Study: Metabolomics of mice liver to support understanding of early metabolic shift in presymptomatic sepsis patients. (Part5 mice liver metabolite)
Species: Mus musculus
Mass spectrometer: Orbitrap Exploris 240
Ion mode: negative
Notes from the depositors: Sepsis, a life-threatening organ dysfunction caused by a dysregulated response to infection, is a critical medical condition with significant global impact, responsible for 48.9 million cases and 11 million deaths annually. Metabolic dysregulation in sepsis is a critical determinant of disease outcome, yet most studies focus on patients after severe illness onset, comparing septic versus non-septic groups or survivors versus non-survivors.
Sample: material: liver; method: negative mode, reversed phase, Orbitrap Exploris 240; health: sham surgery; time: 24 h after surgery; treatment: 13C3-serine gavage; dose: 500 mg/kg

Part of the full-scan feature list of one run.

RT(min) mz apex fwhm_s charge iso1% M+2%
4.61 332.958 1.2e5 3 - - -
4.61 390.933 1.2e5 3 1 20 43
4.61 578.018 1.2e5 3 - - -
4.61 385.989 1.1e5 3 - - -
4.61 410.974 9.9e4 3 - - -
4.61 110.025 8.0e4 3 - - -
4.61 311.050 7.7e4 3 - - -
4.61 437.967 7.6e4 3 - - -
4.61 153.030 7.3e4 3 - - -
4.61 375.961 7.1e4 4 - - -
4.61 435.985 7.0e4 3 - - -
4.61 400.962 7.0e4 3 - - -
4.61 455.973 6.8e4 3 - - -
4.61 487.909 6.6e4 3 - - -
4.61 344.987 6.6e4 3 - - -
4.61 490.918 6.5e4 3 - - -
4.61 511.090 6.4e4 3 - - -
4.61 152.035 5.7e4 3 - - -
4.61 633.840 5.6e4 3 - - -
4.61 201.071 5.1e4 3 - - -
4.61 500.918 4.5e4 3 - - -
4.61 211.109 4.2e4 19 - - -
4.61 203.087 4.0e4 3 - - -
4.61 126.905 3.8e4 4 - - -
4.61 478.888 3.8e4 3 - - -
4.61 409.013 3.8e4 3 - - -
4.62 219.081 1.9e5 3 - - -
4.62 427.938 5.0e4 3 - - -
4.63 103.040 2.5e5 4 - - -
4.66 440.038 5.1e4 3 - - -
4.67 511.793 1.0e5 25 - - -
4.67 248.904 8.4e4 6 - - -
4.67 153.913 8.2e4 24 - - -
4.67 265.890 5.8e4 4 - - -
4.67 358.071 4.0e4 4 - - -
4.67 295.882 3.8e4 4 - - -
4.69 246.965 4.1e4 25 - - -
4.70 320.065 1.7e5 2 - - -
4.71 126.881 1.8e5 7 - - -
4.71 257.914 8.3e4 25 - - -
4.72 229.874 2.9e5 24 - - -
4.72 336.859 2.7e5 26 - - -
4.72 157.872 2.6e5 7 - - -
4.72 258.182 1.4e5 3 - - -
4.72 182.897 8.2e4 24 - - -
4.72 159.869 6.7e4 8 - - -
4.72 482.790 5.8e4 12 - - -
4.72 178.880 4.9e4 8 - - -
4.73 161.046 1.0e5 4 - - -
4.73 267.848 4.9e4 24 - - -
4.73 316.801 4.5e4 8 - - -
4.73 249.934 4.4e4 3 - - -
4.74 170.871 2.2e5 24 - - -
4.74 292.167 1.8e5 3 - - -
4.74 187.861 1.6e5 24 - - -
4.74 128.878 1.5e5 11 - - -
4.74 189.858 1.0e5 10 - - -
4.74 249.091 7.8e4 3 - - -
4.74 275.880 5.3e4 24 - - -
4.74 285.909 4.7e4 24 - - -
4.75 356.000 1.3e5 3 - - -
4.75 366.029 1.0e5 3 - - -
4.75 357.997 9.2e4 3 - - -
4.75 376.057 8.7e4 3 - - -
4.75 248.887 8.5e4 24 - - -
4.75 187.109 7.7e4 3 - - -
4.75 240.855 7.1e4 15 - - -
4.75 331.060 4.9e4 3 - - -
4.75 185.884 3.7e4 30 - - -
4.77 346.056 1.6e5 3 - - -
4.77 141.912 4.5e4 23 - - -
4.78 302.135 3.6e4 4 - - -
4.79 301.131 1.0e5 3 - - -
4.79 210.885 5.0e4 25 - - -
4.80 436.969 1.1e5 4 - - -
4.80 426.940 5.6e4 3 - - -
4.81 461.909 2.1e5 3 1 19 53
4.81 471.938 1.1e5 3 - - -
4.81 481.967 8.6e4 3 - - -
4.81 497.886 5.5e4 3 - - -
4.82 286.189 8.8e4 3 - - -
4.82 498.785 4.1e4 14 - - -
4.84 242.852 3.7e4 22 - - -
4.85 180.900 2.6e5 24 - - -
4.85 126.881 2.3e5 18 - - -
4.85 172.868 1.6e5 24 - - -
4.85 326.830 1.4e5 13 - - -
4.85 238.858 1.0e5 18 - - -
4.85 197.890 8.1e4 13 - - -
4.85 153.900 8.0e4 13 - - -
4.85 193.877 7.6e4 13 - - -
4.85 309.109 7.2e4 3 - - -
4.85 328.828 5.1e4 24 - - -
4.85 92.920 5.0e4 24 - - -
4.85 297.827 4.8e4 24 - - -
4.85 335.862 3.9e4 24 - - -
4.85 98.907 3.7e4 26 - - -
4.86 170.833 1.0e5 26 - - -
4.86 277.086 4.8e4 4 - - -
4.87 161.850 1.8e5 14 - - -
4.87 163.847 1.8e5 13 - - -
4.87 209.834 1.6e5 13 - - -
4.87 238.875 1.2e5 13 - - -
4.87 187.873 1.2e5 14 - - -
4.87 293.885 9.4e4 14 - - -
4.87 199.805 6.2e4 22 - - -
4.87 172.830 5.9e4 27 - - -
4.87 259.816 3.8e4 18 - - -
4.88 219.845 2.6e5 24 - - -
4.88 221.842 1.8e5 24 - - -
4.88 219.863 1.3e5 14 - - -
4.88 123.902 1.3e5 24 - - -
4.88 255.822 1.0e5 24 - - -
4.88 257.819 9.6e4 24 - - -
4.88 148.879 8.9e4 23 - - -
4.88 283.856 7.0e4 12 - - -
4.88 165.844 6.5e4 22 - - -
4.88 230.843 5.3e4 14 - - -
4.89 376.066 1.4e5 3 - - -
4.89 199.899 1.1e5 24 - - -
4.89 521.774 3.7e4 24 - - -
4.91 183.016 1.0e5 3 - - -
4.91 465.787 8.8e4 25 - - -
4.92 162.042 7.5e4 3 - - -
4.93 361.961 2.8e5 3 - - -
4.93 351.932 2.4e5 3 - - -
4.93 371.990 2.1e5 3 - - -
4.93 353.929 1.4e5 3 - - -
4.93 227.067 1.1e5 3 - - -
4.93 197.808 1.0e5 22 - - -
4.93 341.060 9.4e4 3 - - -
4.93 133.907 8.3e4 14 - - -
4.93 363.958 7.8e4 3 - - -
4.93 228.846 7.5e4 14 - - -
4.93 213.915 5.8e4 13 - - -
4.93 122.894 4.4e4 14 - - -
4.93 240.872 4.1e4 23 - - -
4.93 203.886 3.6e4 14 - - -
4.94 251.104 1.2e5 3 - - -
4.94 231.871 9.2e4 25 - - -
4.94 123.878 7.7e4 23 - - -
4.94 201.889 7.2e4 14 - - -
4.94 143.884 4.7e4 14 - - -
4.94 285.853 4.3e4 13 - - -
4.94 289.934 4.0e4 10 - - -
4.94 158.908 3.9e4 18 - - -
4.94 309.856 3.8e4 11 1 34 -
4.95 656.715 6.9e4 13 - - -
4.95 484.789 4.7e4 24 - - -
4.97 211.918 2.0e5 14 - - -
4.97 223.902 9.9e4 14 - - -
4.97 167.928 9.8e4 15 - - -
4.97 195.811 9.2e4 23 - - -
4.97 213.873 9.2e4 14 - - -
4.97 143.935 8.8e4 25 - - -
4.97 252.916 7.7e4 14 - - -
4.97 189.870 7.6e4 14 - - -
4.97 303.913 7.6e4 14 - - -
4.97 91.912 7.2e4 24 - - -
4.97 242.887 5.6e4 14 - - -
4.97 453.786 5.4e4 24 1 22 -
4.97 119.908 5.3e4 4 - - -
4.97 279.905 5.2e4 10 - - -
4.97 496.790 4.7e4 24 - - -
4.97 229.902 4.4e4 14 - - -
4.97 210.879 4.0e4 11 - - -
4.97 169.907 3.8e4 24 - - -
4.97 171.879 3.7e4 5 - - -
4.98 237.934 6.1e4 14 - - -
4.98 275.918 4.7e4 17 - - -
4.99 476.094 2.4e5 3 - - -
4.99 237.088 2.3e5 3 - - -
4.99 383.114 1.0e5 3 - - -
5.00 346.047 2.1e5 3 - - -
5.00 336.018 1.7e5 3 - - -
5.00 325.989 1.6e5 3 - - -
5.00 327.986 9.2e4 3 - - -
5.00 247.962 5.5e4 9 - - -
5.00 163.929 5.2e4 13 - - -
5.00 137.036 4.1e4 3 - - -
5.01 136.910 2.2e5 25 - - -
5.01 286.189 1.3e5 3 - - -
5.01 138.907 6.9e4 25 - - -
5.01 258.916 5.8e4 25 - - -
5.01 207.919 4.8e4 26 - - -
5.03 429.127 1.2e5 3 - - -
5.03 245.096 5.4e4 3 - - -
5.04 512.929 1.0e5 4 - - -
5.04 429.912 9.8e4 5 - - -
5.04 396.141 9.7e4 3 - - -
5.04 414.945 7.8e4 4 - - -
5.04 389.943 4.9e4 4 - - -
5.04 228.960 3.9e4 20 - - -
5.05 571.131 2.7e5 2 - - -
5.05 320.173 2.7e5 3 - - -
5.05 557.137 1.9e5 3 - - -
5.05 335.061 1.9e5 3 - - -
5.05 135.032 1.9e5 2 - - -
5.05 588.066 1.6e5 3 - - -
5.05 635.079 1.6e5 3 - - -
5.05 326.057 1.3e5 3 - - -
5.05 366.998 1.2e5 3 - - -
5.05 431.063 1.2e5 3 - - -
5.05 427.915 1.1e5 4 - - -
5.05 188.941 1.0e5 5 - - -
5.05 408.001 8.1e4 3 - - -
5.05 383.043 8.0e4 3 - - -
5.05 205.035 7.7e4 3 - - -
5.05 625.050 6.7e4 2 - - -
5.05 657.061 6.6e4 3 - - -
5.05 143.952 6.2e4 5 - - -
5.05 397.031 5.9e4 3 - - -
5.05 157.931 5.8e4 4 - - -
5.05 624.043 5.3e4 3 - - -
5.05 135.029 4.9e4 3 - - -
5.05 395.931 4.8e4 4 - - -
5.05 191.020 4.5e4 4 - - -
5.05 434.986 4.3e4 5 - - -
5.05 411.008 4.2e4 3 - - -
5.05 201.071 3.9e4 3 - - -
5.06 145.051 9.9e4 3 - - -
5.06 339.838 9.4e4 17 - - -
5.06 229.937 6.9e4 5 - - -
5.06 402.974 6.3e4 4 - - -
5.06 185.947 5.2e4 5 - - -
5.06 110.976 5.1e4 3 - - -
5.06 570.935 4.3e4 3 - - -
5.07 459.997 9.1e4 3 - - -
5.07 484.937 7.4e4 3 - - -
5.07 466.923 5.6e4 4 - - -
5.07 479.984 4.6e4 3 - - -
5.07 511.920 4.1e4 4 - - -
5.07 480.991 3.7e4 4 - - -
5.08 272.162 6.3e4 2 - - -
5.09 625.161 1.8e5 3 1 39 47
5.09 143.035 4.7e4 3 - - -
5.10 267.098 1.1e5 3 - - -
5.10 220.065 8.3e4 3 - - -
5.10 396.077 5.2e4 3 - - -
5.10 227.905 4.7e4 12 - - -
5.11 237.934 5.7e4 8 - - -
5.11 427.007 4.1e4 3 - - -
5.13 346.046 1.1e5 3 - - -
5.13 336.018 1.1e5 3 - - -
5.13 325.990 1.0e5 3 - - -
5.13 330.167 8.2e4 3 - - -
5.13 327.986 7.0e4 2 - - -
5.13 202.072 4.3e4 3 - - -
5.14 346.056 1.6e5 3 - - -
5.14 651.098 7.3e4 3 - - -
5.15 278.115 1.1e5 3 - - -
5.15 237.088 7.8e4 3 - - -
5.15 294.110 6.4e4 3 - - -
5.16 344.076 9.2e4 3 - - -
5.16 475.992 4.4e4 3 - - -
5.17 185.884 3.8e4 15 - - -
5.18 138.056 1.9e5 3 - - -
5.18 251.104 1.8e5 3 - - -
5.18 396.001 1.8e5 3 - - -
5.18 385.972 1.7e5 3 - - -
5.18 375.943 1.5e5 3 - - -
5.18 377.940 1.1e5 3 - - -
5.18 316.940 8.0e4 2 - - -
5.18 306.911 6.5e4 3 - - -
5.18 411.920 3.8e4 3 - - -
5.21 307.856 1.5e5 15 - - -
5.21 386.205 6.2e4 2 - - -
5.21 453.786 5.8e4 16 - - -
5.21 357.225 5.7e4 2 - - -
5.21 163.929 5.2e4 14 - - -
5.21 349.836 4.1e4 6 - - -
5.22 360.071 2.8e5 3 - - -
5.22 123.902 1.1e5 15 - - -
5.22 223.902 8.3e4 15 - - -
5.22 189.870 6.0e4 15 - - -
5.22 482.790 5.4e4 26 - - -
5.22 316.801 3.8e4 15 - - -
5.22 309.856 3.7e4 13 - - -
5.22 352.853 3.7e4 15 - - -
5.23 308.125 1.1e5 3 - - -
5.23 656.715 7.2e4 13 - - -
5.23 328.828 5.1e4 15 - - -
5.24 332.031 1.1e5 3 - - -
5.24 511.793 1.1e5 15 1 22 -
5.24 465.787 8.4e4 15 - - -
5.24 322.003 7.8e4 3 - - -
5.24 179.936 7.5e4 15 - - -
5.24 311.974 6.3e4 3 - - -
5.24 334.864 5.1e4 10 - - -
5.24 287.034 5.0e4 3 - - -
5.24 203.906 4.7e4 16 - - -
5.25 266.090 1.6e5 3 - - -
5.25 821.907 1.1e5 3 2 74 -
5.25 207.919 6.4e4 15 - - -
5.25 297.827 4.6e4 15 - - -
5.25 476.777 4.1e4 13 - - -
5.25 521.774 3.9e4 15 - - -
5.27 197.902 2.3e5 15 - - -
5.27 293.885 8.9e4 9 - - -
5.27 199.899 8.3e4 15 - - -
5.27 281.114 6.6e4 3 - - -
5.27 91.912 5.6e4 15 - - -
5.27 285.853 3.7e4 11 - - -
5.28 211.918 2.2e5 14 - - -
5.28 161.850 1.6e5 11 - - -
5.28 163.847 1.5e5 14 - - -
5.28 167.928 1.2e5 15 - - -
5.28 129.867 1.0e5 9 - - -
5.28 187.873 9.6e4 13 - - -
5.28 148.879 9.3e4 14 - - -
5.28 201.889 8.1e4 11 - - -
5.28 248.904 7.3e4 15 - - -
5.28 213.915 7.3e4 13 - - -
5.28 213.873 7.0e4 14 - - -
5.28 133.907 6.9e4 15 - - -
5.28 123.878 6.0e4 14 - - -
5.28 283.856 5.5e4 10 - - -
5.28 224.895 5.3e4 8 - - -
5.28 203.886 4.6e4 11 - - -
5.28 275.918 4.2e4 8 - - -
5.28 289.934 3.9e4 15 - - -
5.28 234.924 3.8e4 14 - - -
5.29 209.834 1.4e5 11 - - -
5.29 197.808 1.1e5 11 - - -
5.29 219.863 1.1e5 14 - - -
5.29 238.875 1.1e5 14 - - -
5.29 865.424 9.7e4 3 2 91 -
5.29 195.811 9.3e4 9 - - -
5.29 375.968 7.7e4 3 - - -
5.29 228.846 7.1e4 10 - - -
5.29 144.923 6.7e4 15 - - -
5.29 153.913 6.7e4 15 - - -
5.29 303.913 6.4e4 15 - - -
5.29 199.805 5.5e4 9 - - -
5.29 252.916 5.4e4 14 - - -
5.29 165.844 5.2e4 11 - - -
5.29 230.843 5.1e4 12 - - -
5.29 242.888 4.6e4 8 - - -
5.29 279.906 4.6e4 8 - - -
5.29 85.947 4.6e4 5 - - -
5.29 143.884 4.5e4 13 - - -
5.29 119.908 4.1e4 4 - - -
5.29 169.925 4.1e4 11 - - -
5.29 141.913 3.6e4 15 - - -
5.30 233.096 1.7e5 3 - - -
5.30 357.961 1.4e5 3 - - -
5.30 257.819 1.2e5 15 - - -
5.30 359.958 9.1e4 2 - - -
5.30 321.985 9.1e4 3 - - -
5.30 344.183 8.3e4 3 - - -
5.30 385.997 5.2e4 3 - - -
5.31 350.034 1.4e5 3 - - -
5.31 340.005 1.4e5 3 - - -
5.31 342.002 9.3e4 3 - - -
5.31 531.221 7.1e4 3 - - -
5.33 346.162 6.2e4 3 - - -
5.34 417.962 2.2e5 3 1 14 32
5.34 372.964 1.9e5 3 1 11 37
5.34 351.056 1.8e5 3 - - -
5.34 151.027 1.4e5 3 - - -
5.34 295.094 1.4e5 3 - - -
5.34 482.918 1.4e5 3 - - -
5.34 443.910 6.6e4 3 - - -
5.34 527.916 6.3e4 3 - - -
5.34 423.997 5.6e4 3 - - -
5.34 450.981 5.5e4 3 - - -
5.34 380.967 5.2e4 3 - - -
5.34 445.907 5.1e4 3 - - -
5.34 627.841 4.7e4 3 - - -
5.34 484.918 4.3e4 3 - - -
5.34 430.940 4.2e4 3 - - -
5.34 411.927 4.1e4 3 - - -
5.34 449.972 3.7e4 3 - - -
5.35 131.035 2.0e5 3 - - -
5.35 309.109 1.6e5 3 - - -
5.35 484.937 8.5e4 3 - - -
5.35 275.957 6.9e4 3 - - -
5.35 486.934 5.6e4 3 - - -
5.35 277.083 5.5e4 3 - - -
5.35 459.997 4.4e4 3 - - -
5.36 292.130 1.9e5 3 - - -
5.36 288.145 1.7e5 2 - - -
5.36 255.900 6.4e4 3 - - -
5.36 257.897 4.0e4 3 - - -
5.37 256.955 1.2e5 134 - - -
5.37 240.855 6.9e4 26 - - -
5.38 312.095 1.7e5 3 - - -
5.38 189.858 1.2e5 10 - - -
5.38 185.845 1.1e5 10 - - -
5.38 197.890 9.5e4 10 - - -
5.38 193.877 9.1e4 10 - - -
5.38 248.887 9.0e4 10 - - -
5.38 390.955 8.4e4 3 - - -
5.38 400.983 6.0e4 3 - - -
5.38 380.083 5.6e4 3 - - -
5.38 210.950 5.2e4 15 - - -
5.38 392.951 4.8e4 3 - - -
5.39 183.848 1.9e5 13 - - -
5.39 292.167 1.1e5 3 - - -
5.39 238.858 1.0e5 26 - - -
